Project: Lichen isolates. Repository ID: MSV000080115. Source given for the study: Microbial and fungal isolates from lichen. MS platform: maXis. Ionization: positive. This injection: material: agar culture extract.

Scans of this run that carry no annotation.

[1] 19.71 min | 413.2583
172.9814: 36; 247.9554: 36; 252.1666: 35; 278.0758: 35; 301.1382: 100; 317.2855: 38; 328.0684: 36; 349.1735: 35; 371.1672: 57; 401.0409: 42

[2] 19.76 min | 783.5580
311.2910: 10; 393.2982: 100; 394.3053: 15; 395.3050: 11; 409.3228: 10; 410.2775: 14; 413.2658: 55; 414.2697: 12; 511.3710: 10; 780.9863: 10

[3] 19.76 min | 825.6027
129.9876: 8; 235.9626: 8; 393.2964: 100; 394.2959: 34; 455.3097: 47; 456.3087: 24; 457.2724: 10; 457.3206: 8; 823.5574: 8; 823.6743: 15

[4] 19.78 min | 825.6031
220.9281: 8; 226.9464: 9; 269.2581: 8; 393.2939: 100; 394.2969: 34; 411.8261: 9; 455.3058: 56; 456.3109: 21; 821.5557: 12; 823.5339: 9

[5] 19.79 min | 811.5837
63.9429: 9; 100.0749: 10; 129.9850: 16; 149.1324: 10; 302.2474: 10; 393.2953: 100; 395.3172: 9; 441.2956: 47; 466.2153: 10; 809.5369: 14

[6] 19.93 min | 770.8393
158.9630: 61; 226.9507: 100; 362.9275: 57; 430.9124: 40; 498.9031: 38; 566.8931: 19; 567.8806: 15; 634.8724: 13; 635.8884: 11; 767.7067: 11

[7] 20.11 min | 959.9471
118.9886: 71; 164.7930: 83; 227.9510: 97; 376.2035: 79; 446.8968: 81; 574.7017: 76; 697.5120: 100; 869.9162: 81; 870.2802: 78; 954.7268: 74

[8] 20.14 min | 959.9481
106.9451: 65; 226.9497: 70; 441.2761: 67; 601.3028: 84; 678.3166: 89; 715.5200: 86; 862.1254: 100; 870.6614: 75; 895.6099: 71; 944.2203: 81

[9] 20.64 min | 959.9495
256.7671: 84; 442.4846: 76; 777.4730: 86; 823.6016: 98; 832.5710: 86; 845.5374: 100; 865.5464: 80; 882.9898: 84; 887.0518: 80; 958.0303: 100

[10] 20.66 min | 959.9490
248.0744: 84; 351.9945: 92; 451.4899: 100; 491.8503: 100; 691.1228: 86; 774.5568: 82; 781.3518: 88; 835.8423: 92; 912.1425: 86; 958.0736: 100

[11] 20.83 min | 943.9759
326.0635: 6; 328.9956: 6; 657.9435: 6; 691.9659: 6; 800.8223: 7; 808.8122: 6; 834.1173: 6; 851.5505: 7; 870.5728: 8; 943.9867: 100

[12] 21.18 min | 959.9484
365.7566: 60; 407.8416: 77; 786.1384: 82; 830.9527: 63; 843.4786: 69; 846.6378: 63; 865.0844: 65; 867.2166: 77; 873.0408: 100; 945.5165: 84

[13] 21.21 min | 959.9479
833.0485: 8; 846.5801: 9; 886.8391: 6; 957.9623: 5; 959.9602: 100

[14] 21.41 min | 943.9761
433.0196: 66; 710.7520: 58; 721.6769: 70; 745.5964: 59; 774.9507: 100; 782.0536: 70; 814.7897: 56; 818.2590: 64; 881.5128: 78; 895.3475: 66

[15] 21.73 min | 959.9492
395.4839: 10; 457.2515: 6; 801.5488: 7; 830.0578: 6; 844.6640: 7; 858.8025: 7; 921.9814: 7; 926.6448: 6; 940.9684: 6; 959.9579: 100

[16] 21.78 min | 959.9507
279.2285: 8; 814.4250: 7; 825.5675: 7; 829.6444: 7; 840.6825: 7; 856.1442: 7; 884.7707: 7; 902.6031: 9; 923.0185: 8; 959.9629: 100

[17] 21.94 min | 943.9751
313.2106: 83; 329.2372: 60; 640.7142: 63; 753.6444: 100; 769.6674: 63; 784.9052: 58; 896.7705: 63; 899.9920: 58; 903.7996: 77
